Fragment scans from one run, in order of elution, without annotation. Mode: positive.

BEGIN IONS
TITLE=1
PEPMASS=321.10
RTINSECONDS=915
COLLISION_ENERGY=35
130.05 675
247.61 70
256.67 999
257.65 98
276.43 62
280.57 85
289.72 283
312.12 204
312.79 513
END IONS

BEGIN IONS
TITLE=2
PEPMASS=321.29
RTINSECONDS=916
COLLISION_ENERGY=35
130.00 682
238.62 42
247.75 67
256.70 999
257.59 105
280.49 49
289.69 209
312.44 424
313.19 85
313.80 42
END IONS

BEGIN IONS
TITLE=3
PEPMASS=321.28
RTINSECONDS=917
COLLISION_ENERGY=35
130.10 738
247.67 117
256.67 999
257.70 147
276.52 76
280.85 57
289.74 223
290.75 78
312.50 405
313.18 128
END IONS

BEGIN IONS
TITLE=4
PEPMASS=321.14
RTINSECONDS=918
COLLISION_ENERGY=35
130.03 832
131.10 55
193.11 64
247.70 109
256.58 999
257.38 287
289.63 302
303.70 67
312.61 704
313.78 71
END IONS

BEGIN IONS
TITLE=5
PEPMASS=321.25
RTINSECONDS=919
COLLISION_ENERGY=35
130.00 753
131.00 50
193.15 89
247.58 78
256.69 999
257.64 110
276.68 51
289.71 180
312.38 413
313.29 114
END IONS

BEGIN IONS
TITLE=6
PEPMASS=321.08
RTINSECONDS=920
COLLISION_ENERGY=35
130.05 795
193.14 85
247.79 101
256.75 999
257.68 108
280.57 77
289.78 202
312.49 547
313.15 129
313.83 62
END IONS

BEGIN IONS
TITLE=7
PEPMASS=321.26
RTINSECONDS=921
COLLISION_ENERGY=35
130.06 674
193.18 141
247.64 84
256.68 999
257.82 66
280.87 70
289.54 115
290.26 84
312.56 440
313.51 88
END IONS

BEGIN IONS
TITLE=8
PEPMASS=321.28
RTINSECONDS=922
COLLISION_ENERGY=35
130.09 698
193.11 144
248.35 73
256.66 999
257.65 101
276.39 46
280.80 48
289.69 220
312.48 411
313.15 96
END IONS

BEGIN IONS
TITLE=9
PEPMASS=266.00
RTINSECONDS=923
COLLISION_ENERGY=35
150.14 180
249.01 999
END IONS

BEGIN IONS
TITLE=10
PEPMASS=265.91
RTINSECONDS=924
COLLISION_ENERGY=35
150.15 156
249.00 999
END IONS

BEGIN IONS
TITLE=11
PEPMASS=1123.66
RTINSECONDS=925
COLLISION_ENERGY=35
994.61 71
995.63 51
1065.67 999
1066.65 626
1067.69 202
1105.66 227
1106.66 138
1107.79 50
END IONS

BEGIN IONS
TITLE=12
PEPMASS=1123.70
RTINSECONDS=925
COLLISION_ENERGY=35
994.62 65
995.58 45
1065.62 999
1066.66 589
1067.62 202
1105.67 216
1106.66 144
1107.80 60
END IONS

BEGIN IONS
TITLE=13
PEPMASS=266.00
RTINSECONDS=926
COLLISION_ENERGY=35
150.05 60
249.08 999
END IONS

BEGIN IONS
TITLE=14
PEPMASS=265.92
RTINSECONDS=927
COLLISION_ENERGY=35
150.11 49
249.03 999
END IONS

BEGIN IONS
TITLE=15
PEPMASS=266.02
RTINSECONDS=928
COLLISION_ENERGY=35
249.05 999
END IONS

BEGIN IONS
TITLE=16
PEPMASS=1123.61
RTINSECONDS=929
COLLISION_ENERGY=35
994.61 67
995.70 42
1065.61 999
1066.59 649
1067.58 195
1105.65 268
1106.66 154
1107.73 55
END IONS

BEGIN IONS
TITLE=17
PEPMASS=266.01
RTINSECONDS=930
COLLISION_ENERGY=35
249.03 999
END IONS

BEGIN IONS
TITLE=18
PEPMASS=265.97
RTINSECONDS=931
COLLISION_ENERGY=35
249.03 999
END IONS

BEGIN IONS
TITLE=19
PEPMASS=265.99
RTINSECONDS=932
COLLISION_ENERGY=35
249.03 999
END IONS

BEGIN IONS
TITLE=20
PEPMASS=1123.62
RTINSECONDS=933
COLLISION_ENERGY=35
994.58 77
1065.59 999
1066.63 607
1067.61 220
1095.65 40
1105.66 244
1106.67 161
1107.72 50
END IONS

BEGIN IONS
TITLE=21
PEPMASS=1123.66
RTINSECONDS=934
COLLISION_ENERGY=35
994.63 66
995.52 45
1065.62 999
1066.66 582
1067.74 214
1105.63 267
1106.61 181
1107.72 53
END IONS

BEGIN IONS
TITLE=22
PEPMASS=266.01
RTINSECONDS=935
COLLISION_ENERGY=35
248.99 999
END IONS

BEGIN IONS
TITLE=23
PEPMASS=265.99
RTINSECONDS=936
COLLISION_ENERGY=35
249.04 999
END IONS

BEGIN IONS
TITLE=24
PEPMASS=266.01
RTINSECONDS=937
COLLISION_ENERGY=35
249.02 999
END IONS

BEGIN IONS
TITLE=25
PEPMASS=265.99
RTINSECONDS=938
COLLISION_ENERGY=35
249.06 999
END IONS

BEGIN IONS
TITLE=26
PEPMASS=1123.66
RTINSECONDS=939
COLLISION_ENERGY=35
994.57 80
995.58 46
1037.57 41
1065.62 999
1066.63 600
1067.58 196
1105.66 272
1106.64 118
1107.73 51
END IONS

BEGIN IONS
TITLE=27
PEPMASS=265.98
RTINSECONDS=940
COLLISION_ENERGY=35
249.04 999
END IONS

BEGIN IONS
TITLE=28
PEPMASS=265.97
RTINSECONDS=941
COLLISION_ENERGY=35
249.08 999
END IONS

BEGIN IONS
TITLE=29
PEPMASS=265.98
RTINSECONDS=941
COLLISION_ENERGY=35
249.03 999
END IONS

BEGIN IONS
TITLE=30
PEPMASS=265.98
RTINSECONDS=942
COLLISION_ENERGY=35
249.01 999
END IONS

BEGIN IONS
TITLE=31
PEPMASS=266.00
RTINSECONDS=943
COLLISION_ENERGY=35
249.06 999
END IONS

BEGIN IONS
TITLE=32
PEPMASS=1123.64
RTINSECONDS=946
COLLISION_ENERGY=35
994.68 76
995.73 42
1065.64 999
1066.64 503
1067.72 208
1105.63 217
1106.71 138
END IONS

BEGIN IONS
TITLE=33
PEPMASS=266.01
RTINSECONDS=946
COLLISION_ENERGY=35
249.07 999
END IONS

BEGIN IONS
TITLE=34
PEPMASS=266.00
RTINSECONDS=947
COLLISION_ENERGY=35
249.06 999
END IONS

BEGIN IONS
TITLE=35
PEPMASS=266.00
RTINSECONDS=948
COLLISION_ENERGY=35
249.17 999
END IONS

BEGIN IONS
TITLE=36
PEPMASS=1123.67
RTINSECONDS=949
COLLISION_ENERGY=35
994.60 62
1065.65 999
1066.65 630
1067.72 200
1105.65 211
1106.72 139
1107.79 46
END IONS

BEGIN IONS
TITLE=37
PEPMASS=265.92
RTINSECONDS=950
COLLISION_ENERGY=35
249.00 999
END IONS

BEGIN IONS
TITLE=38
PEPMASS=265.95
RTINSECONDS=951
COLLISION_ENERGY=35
249.07 999
END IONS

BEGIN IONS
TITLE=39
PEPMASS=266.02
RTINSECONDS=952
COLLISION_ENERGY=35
249.12 999
END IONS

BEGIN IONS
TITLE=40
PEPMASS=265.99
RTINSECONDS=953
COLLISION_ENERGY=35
249.07 999
END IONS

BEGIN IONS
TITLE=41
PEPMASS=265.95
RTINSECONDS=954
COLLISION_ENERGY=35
249.05 999
END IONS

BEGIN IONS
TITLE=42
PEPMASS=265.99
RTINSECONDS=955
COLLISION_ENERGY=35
249.15 999
END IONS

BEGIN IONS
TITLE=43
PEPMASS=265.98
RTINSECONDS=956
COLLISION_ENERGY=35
249.15 999
END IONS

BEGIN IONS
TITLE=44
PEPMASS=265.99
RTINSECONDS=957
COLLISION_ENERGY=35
249.13 999
END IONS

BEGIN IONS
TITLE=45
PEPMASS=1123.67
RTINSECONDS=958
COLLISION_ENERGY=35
994.59 61
1065.57 999
1066.65 574
1067.62 210
1105.61 209
1106.60 161
1107.62 41
END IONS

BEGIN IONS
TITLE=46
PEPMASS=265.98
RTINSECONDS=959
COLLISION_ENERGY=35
249.02 999
END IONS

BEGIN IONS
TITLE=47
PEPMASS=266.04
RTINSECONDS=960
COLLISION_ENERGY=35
249.07 999
END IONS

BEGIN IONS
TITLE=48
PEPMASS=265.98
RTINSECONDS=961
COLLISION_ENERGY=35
249.08 999
END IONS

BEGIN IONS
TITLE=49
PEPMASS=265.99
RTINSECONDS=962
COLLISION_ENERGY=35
249.09 999
END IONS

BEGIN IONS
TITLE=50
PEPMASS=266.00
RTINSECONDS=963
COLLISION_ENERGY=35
249.08 999
END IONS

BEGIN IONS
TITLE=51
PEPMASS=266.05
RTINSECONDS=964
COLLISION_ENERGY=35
249.10 999
END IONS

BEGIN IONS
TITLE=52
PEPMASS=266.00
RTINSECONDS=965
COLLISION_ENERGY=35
249.07 999
END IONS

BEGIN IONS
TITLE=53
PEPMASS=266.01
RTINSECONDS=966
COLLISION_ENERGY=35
249.06 999
END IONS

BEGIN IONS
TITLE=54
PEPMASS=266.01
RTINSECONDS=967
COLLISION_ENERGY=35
249.03 999
END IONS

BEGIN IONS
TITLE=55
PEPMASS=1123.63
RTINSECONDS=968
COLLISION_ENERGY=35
994.58 86
995.62 56
1065.63 999
1066.61 627
1067.59 205
1095.72 50
1105.64 241
1106.67 157
1107.76 68
END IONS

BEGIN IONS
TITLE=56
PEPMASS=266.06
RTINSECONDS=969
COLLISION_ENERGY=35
249.04 999
END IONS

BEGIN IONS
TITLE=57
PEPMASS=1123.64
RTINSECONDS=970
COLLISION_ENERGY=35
994.60 72
995.66 46
1065.64 999
1066.67 602
1067.62 217
1105.62 251
1106.65 158
1107.77 65
END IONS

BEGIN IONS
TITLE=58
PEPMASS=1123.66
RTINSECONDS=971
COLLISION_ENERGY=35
994.51 78
995.59 55
1065.60 999
1066.56 596
1067.69 182
1105.68 257
1106.68 160
1107.81 51
END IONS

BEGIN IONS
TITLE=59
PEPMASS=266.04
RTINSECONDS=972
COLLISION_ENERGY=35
248.60 86
249.20 999
END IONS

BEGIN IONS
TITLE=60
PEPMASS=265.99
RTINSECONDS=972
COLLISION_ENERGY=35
248.98 999
END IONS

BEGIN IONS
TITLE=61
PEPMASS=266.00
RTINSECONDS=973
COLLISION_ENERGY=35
249.01 999
END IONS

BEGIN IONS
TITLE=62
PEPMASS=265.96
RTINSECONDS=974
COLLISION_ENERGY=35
249.07 999
END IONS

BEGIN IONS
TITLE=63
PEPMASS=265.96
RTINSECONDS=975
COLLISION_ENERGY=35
180.07 74
248.98 999
END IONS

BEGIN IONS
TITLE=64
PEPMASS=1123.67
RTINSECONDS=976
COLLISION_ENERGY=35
994.61 74
1065.64 999
1066.63 589
1067.62 153
1105.67 241
1106.65 165
1107.62 46
END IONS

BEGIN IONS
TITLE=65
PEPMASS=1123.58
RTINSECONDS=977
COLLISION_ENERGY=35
994.64 63
1065.66 999
1066.65 659
1067.62 168
1105.65 248
1106.67 157
1107.78 51
END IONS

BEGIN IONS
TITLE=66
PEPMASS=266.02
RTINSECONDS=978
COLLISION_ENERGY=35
145.06 45
162.86 130
180.04 288
248.11 312
249.08 999
END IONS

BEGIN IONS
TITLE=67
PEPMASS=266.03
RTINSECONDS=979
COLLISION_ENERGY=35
145.13 45
162.85 215
180.08 374
224.52 70
248.06 398
249.14 999
END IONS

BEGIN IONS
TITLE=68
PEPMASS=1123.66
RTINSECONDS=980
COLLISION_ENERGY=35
994.69 67
1065.67 999
1066.65 596
1067.72 191
1105.64 216
1106.68 153
1107.79 53
END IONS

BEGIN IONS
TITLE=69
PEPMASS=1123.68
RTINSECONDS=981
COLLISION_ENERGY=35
994.58 72
1037.60 44
1065.66 999
1066.65 567
1067.72 209
1105.70 223
1106.66 136
1107.72 64
END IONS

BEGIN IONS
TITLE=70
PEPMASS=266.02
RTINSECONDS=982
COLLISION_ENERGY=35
144.91 164
162.92 447
164.03 41
180.02 931
181.11 64
220.76 50
224.52 194
238.17 62
248.05 999
249.06 780
END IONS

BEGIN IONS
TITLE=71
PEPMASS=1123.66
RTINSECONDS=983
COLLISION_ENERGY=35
994.60 86
995.59 44
1065.65 999
1066.62 579
1067.70 190
1095.68 42
1105.65 225
1106.67 131
1107.78 59
END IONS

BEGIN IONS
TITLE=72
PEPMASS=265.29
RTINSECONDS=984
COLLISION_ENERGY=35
145.01 145
162.31 46
162.93 362
180.00 999
181.09 64
220.77 68
248.11 909
249.06 132
END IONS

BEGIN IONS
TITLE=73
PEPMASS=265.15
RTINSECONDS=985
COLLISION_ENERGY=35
144.98 151
162.99 440
180.02 908
220.97 55
248.04 999
249.17 60
END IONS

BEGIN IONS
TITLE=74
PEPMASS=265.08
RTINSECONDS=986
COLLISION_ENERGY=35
144.93 166
162.40 75
163.05 424
180.01 983
220.88 57
248.05 999
249.04 95
END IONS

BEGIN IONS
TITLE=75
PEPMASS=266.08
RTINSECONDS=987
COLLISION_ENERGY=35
145.04 153
162.89 475
180.09 993
181.09 56
220.75 74
224.59 146
248.07 999
249.07 371
END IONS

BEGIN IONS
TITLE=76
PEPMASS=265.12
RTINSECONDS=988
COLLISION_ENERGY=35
145.08 137
162.37 84
162.99 337
180.01 999
181.04 42
220.82 54
248.11 987
249.13 70
END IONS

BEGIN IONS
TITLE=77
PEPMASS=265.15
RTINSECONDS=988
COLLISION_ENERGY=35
144.92 180
162.96 436
180.04 999
181.15 45
220.82 52
248.09 989
249.14 116
END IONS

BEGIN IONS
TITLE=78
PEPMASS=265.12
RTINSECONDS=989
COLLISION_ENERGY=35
144.95 157
162.88 441
180.09 981
181.05 46
220.97 69
248.07 999
249.18 71
END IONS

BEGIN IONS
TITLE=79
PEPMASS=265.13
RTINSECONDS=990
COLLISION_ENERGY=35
144.98 180
162.98 422
180.15 999
181.16 53
220.96 58
248.07 940
249.03 105
END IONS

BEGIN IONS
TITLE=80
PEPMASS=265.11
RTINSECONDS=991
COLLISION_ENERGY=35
144.91 172
162.84 420
180.06 999
220.79 71
248.05 967
249.13 66
END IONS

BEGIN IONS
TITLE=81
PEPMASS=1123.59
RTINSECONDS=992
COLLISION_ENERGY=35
994.53 72
995.58 46
1065.60 999
1066.65 596
1067.61 153
1105.62 234
1106.64 145
1107.72 41
END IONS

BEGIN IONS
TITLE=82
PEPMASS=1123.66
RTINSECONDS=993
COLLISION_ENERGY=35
994.59 58
1065.63 999
1066.62 617
1067.70 179
1105.64 242
1106.64 142
1107.61 57
END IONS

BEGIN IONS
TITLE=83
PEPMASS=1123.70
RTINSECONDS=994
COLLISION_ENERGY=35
994.56 73
995.58 42
1065.64 999
1066.65 578
1067.61 193
1105.69 243
1106.68 153
1107.79 46
END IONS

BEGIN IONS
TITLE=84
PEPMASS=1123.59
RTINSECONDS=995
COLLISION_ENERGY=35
994.63 90
995.62 43
1065.67 999
1066.64 626
1067.62 169
1105.67 230
1106.68 142
1107.73 51
END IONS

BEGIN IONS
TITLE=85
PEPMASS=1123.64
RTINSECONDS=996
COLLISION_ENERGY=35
994.55 70
995.55 42
1065.64 999
1066.64 562
1067.59 166
1105.66 272
1106.71 150
1107.66 52
END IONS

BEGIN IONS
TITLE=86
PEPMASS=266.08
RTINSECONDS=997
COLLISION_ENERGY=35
145.03 58
163.07 177
180.15 391
224.52 42
248.10 410
249.15 999
END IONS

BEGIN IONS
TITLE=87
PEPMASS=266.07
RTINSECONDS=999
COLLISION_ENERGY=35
162.89 110
180.12 216
248.07 186
249.06 999
END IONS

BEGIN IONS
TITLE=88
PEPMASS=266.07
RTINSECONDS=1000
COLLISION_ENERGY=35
162.93 65
180.03 188
248.06 196
249.07 999
END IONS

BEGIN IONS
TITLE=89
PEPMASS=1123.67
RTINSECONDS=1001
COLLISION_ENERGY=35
994.60 63
995.61 44
1065.65 999
1066.65 639
1067.61 187
1105.66 224
1106.68 167
1107.68 56
END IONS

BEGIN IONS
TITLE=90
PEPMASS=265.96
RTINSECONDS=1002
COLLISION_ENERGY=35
162.91 72
180.07 154
248.28 233
249.12 999
END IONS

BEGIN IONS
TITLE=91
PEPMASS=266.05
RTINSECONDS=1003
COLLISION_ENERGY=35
162.97 65
180.10 122
248.34 227
249.09 999
END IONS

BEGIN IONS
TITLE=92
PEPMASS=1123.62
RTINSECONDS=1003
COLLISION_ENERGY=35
994.57 88
995.59 46
1037.67 50
1065.65 999
1066.64 644
1067.64 180
1095.71 44
1105.68 275
1106.70 181
1107.86 53
END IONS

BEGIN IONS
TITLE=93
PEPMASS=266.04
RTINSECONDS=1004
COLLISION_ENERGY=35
162.89 46
180.07 110
248.21 183
249.05 999
END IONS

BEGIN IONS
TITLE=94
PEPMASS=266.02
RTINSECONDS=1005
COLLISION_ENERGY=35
180.07 85
248.06 96
249.14 999
END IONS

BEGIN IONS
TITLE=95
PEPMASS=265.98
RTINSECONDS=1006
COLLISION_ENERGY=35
162.96 41
180.05 90
248.41 154
249.11 999
END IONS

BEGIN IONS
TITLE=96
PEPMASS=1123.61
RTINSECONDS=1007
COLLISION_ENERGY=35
994.54 67
995.61 47
1065.60 999
1066.69 646
1067.63 157
1095.57 55
1105.65 231
1106.63 146
1107.77 48
END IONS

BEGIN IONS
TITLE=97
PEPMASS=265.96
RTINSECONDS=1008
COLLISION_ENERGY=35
162.87 49
180.01 102
248.63 429
249.27 999
END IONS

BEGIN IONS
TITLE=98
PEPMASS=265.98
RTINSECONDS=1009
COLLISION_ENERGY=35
180.13 78
248.32 135
249.06 999
END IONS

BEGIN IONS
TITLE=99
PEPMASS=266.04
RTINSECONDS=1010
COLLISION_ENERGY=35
180.12 52
249.03 999
END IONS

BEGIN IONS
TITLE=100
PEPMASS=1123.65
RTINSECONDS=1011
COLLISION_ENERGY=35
994.56 66
995.62 46
1065.56 999
1066.65 619
1067.64 181
1105.62 241
1106.67 136
1107.71 51
END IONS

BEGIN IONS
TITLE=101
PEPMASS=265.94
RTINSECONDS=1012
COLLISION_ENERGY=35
180.09 77
248.34 138
249.15 999
END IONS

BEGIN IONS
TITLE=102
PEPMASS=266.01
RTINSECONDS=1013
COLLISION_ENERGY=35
180.04 58
248.45 147
249.11 999
END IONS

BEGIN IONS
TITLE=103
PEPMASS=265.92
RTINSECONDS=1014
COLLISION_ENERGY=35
180.05 66
248.41 127
249.13 999
END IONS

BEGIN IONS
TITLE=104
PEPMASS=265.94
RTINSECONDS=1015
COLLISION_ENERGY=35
180.11 62
248.31 102
249.16 999
END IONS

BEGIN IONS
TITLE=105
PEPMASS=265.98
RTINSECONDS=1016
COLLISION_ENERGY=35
180.08 60
248.39 142
249.13 999
END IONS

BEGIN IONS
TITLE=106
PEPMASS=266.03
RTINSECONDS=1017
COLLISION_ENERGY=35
180.12 52
249.03 999
END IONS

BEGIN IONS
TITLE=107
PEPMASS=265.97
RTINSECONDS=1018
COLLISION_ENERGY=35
180.00 56
248.33 125
249.04 999
END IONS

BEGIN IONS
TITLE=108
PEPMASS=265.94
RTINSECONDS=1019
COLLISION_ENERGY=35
180.10 48
249.01 999
END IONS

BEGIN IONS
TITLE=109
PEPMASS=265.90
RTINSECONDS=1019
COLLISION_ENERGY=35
180.02 57
249.03 999
END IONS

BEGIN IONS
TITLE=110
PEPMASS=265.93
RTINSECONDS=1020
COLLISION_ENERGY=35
180.01 54
249.02 999
END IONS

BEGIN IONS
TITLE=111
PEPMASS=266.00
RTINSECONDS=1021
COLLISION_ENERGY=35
180.15 40
249.02 999
END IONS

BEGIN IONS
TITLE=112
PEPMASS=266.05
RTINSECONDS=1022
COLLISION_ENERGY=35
180.18 42
248.97 999
END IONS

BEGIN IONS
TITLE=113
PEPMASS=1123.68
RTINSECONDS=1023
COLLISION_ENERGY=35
863.46 44
994.64 89
995.53 54
1037.75 42
1065.58 999
1066.64 647
1067.62 217
1105.63 228
1106.62 133
1107.63 66
END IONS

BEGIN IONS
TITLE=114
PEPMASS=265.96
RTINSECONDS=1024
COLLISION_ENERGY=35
249.02 999
END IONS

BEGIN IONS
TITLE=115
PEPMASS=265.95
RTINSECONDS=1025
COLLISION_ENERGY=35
180.18 46
249.09 999
END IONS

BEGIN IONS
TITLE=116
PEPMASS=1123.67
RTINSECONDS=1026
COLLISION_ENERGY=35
994.54 66
995.61 53
1065.64 999
1066.63 595
1067.72 175
1105.63 235
1106.70 148
1107.63 48
END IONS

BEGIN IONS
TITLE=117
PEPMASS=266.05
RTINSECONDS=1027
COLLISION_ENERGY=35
249.01 999
END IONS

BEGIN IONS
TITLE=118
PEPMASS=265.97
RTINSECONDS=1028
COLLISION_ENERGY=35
180.16 55
248.57 289
249.21 999
END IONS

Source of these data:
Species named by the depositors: Lotus japonicus
Mass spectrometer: LTQ-FT (Thermo Fisher Scientific)
Sample: organism: Lotus japonicus; tissue: leaf; ecotype: B-129
Project: Metabolic profiling of flavonoids in Lotus japonicus
